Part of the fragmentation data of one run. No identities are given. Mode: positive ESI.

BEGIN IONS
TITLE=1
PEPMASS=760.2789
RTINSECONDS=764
56.010 12
116.054 12
140.149 12
151.128 11
159.966 11
172.114 31
184.074 100
184.891 11
270.975 12
326.865 12
336.948 16
382.059 13
421.338 31
439.134 57
441.137 37
442.128 20
443.129 13
559.522 12
577.513 17
719.129 11
757.465 12
758.545 11
END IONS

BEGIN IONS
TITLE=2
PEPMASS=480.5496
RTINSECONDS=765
116.052 24
142.161 12
158.963 11
168.047 9
172.114 20
173.124 8
184.115 9
204.085 9
242.295 10
255.990 8
285.028 12
287.025 10
437.278 8
439.131 100
440.132 29
441.128 63
442.125 9
443.122 8
477.324 16
478.328 11
478.437 47
480.546 52
END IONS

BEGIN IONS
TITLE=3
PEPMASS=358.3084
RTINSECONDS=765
156.910 9
167.996 7
184.070 12
264.261 12
267.257 10
270.978 8
274.933 10
286.230 11
301.202 10
315.212 12
320.285 8
329.699 12
341.294 6
343.205 10
354.216 5
356.289 11
356.325 10
358.308 100
END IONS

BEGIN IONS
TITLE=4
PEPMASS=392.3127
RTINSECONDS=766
126.945 6
149.024 7
155.033 5
172.112 6
184.051 5
184.077 12
185.151 7
191.173 5
201.129 5
225.091 7
236.246 5
264.265 6
310.307 7
327.207 7
340.372 5
359.336 5
368.008 6
369.116 5
377.340 6
390.198 7
390.355 5
392.315 100
END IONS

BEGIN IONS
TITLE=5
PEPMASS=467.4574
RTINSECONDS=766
98.104 7
116.054 19
136.122 7
157.166 8
161.093 8
168.990 7
172.114 26
183.186 18
201.195 19
215.158 7
244.198 8
279.030 7
292.024 8
311.292 29
312.296 6
393.294 6
425.342 9
427.343 10
427.438 10
464.424 14
465.339 14
467.456 100
END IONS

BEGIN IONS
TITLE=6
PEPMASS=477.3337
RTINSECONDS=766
91.054 18
107.048 18
134.097 18
135.005 18
136.122 26
137.131 17
142.162 24
150.063 20
163.041 19
163.113 24
163.141 17
167.074 21
172.112 22
216.921 18
217.110 22
343.910 17
395.214 18
439.135 100
459.344 17
475.105 34
475.323 61
477.338 62
END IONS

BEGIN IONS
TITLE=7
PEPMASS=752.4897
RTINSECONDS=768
120.968 10
135.000 9
135.116 10
136.010 8
146.982 14
184.071 8
207.991 9
270.983 10
287.900 8
311.190 8
411.913 8
430.918 7
452.511 8
495.354 8
590.553 14
614.535 8
616.831 8
663.589 11
684.764 8
709.520 7
750.508 13
752.488 100
END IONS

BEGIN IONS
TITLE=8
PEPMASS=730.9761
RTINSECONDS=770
169.197 12
184.072 24
308.298 16
353.921 9
378.330 12
447.866 9
523.077 16
524.077 36
525.089 13
526.072 14
570.944 9
589.551 24
590.552 9
591.543 10
727.164 14
727.459 15
728.027 10
728.165 23
728.607 9
728.988 9
729.157 16
730.978 100
END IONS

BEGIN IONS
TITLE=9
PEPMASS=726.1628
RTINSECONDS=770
116.054 25
156.137 15
157.144 10
164.008 11
172.114 23
173.124 15
184.077 18
308.288 14
518.073 22
519.080 52
520.076 55
521.079 47
522.075 100
523.074 11
524.072 43
525.074 19
526.063 20
542.496 18
589.554 12
724.160 37
724.516 13
726.158 52
END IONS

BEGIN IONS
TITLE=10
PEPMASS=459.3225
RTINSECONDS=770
109.103 8
122.097 7
129.986 8
137.129 7
149.130 9
150.132 9
167.993 8
201.157 7
276.027 7
291.167 8
298.274 7
321.176 7
417.254 8
417.282 8
421.341 10
431.260 7
439.361 7
441.274 9
456.361 8
457.305 14
457.369 13
459.322 100
END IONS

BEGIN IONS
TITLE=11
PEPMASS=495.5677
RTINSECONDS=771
116.050 4
122.018 4
140.907 5
140.961 6
179.879 4
188.014 5
200.057 5
202.016 5
226.960 6
242.284 7
247.133 6
252.265 6
276.973 5
282.040 6
362.930 6
441.332 6
453.142 5
453.311 6
456.291 5
464.743 6
493.325 6
495.566 100
END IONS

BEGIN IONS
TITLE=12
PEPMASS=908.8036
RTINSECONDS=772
200.951 6
226.951 7
249.894 5
265.964 4
278.934 4
308.024 4
345.069 4
378.333 100
379.338 22
380.337 6
387.341 4
421.345 4
494.326 4
494.563 6
549.386 5
549.867 4
553.457 74
554.410 4
554.462 36
555.450 11
770.795 5
906.773 4
END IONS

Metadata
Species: Veillonella sp. 6127
Acquired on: maXis
Sample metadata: material: biofilm extract
Dataset: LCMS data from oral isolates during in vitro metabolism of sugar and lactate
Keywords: oral bacteria
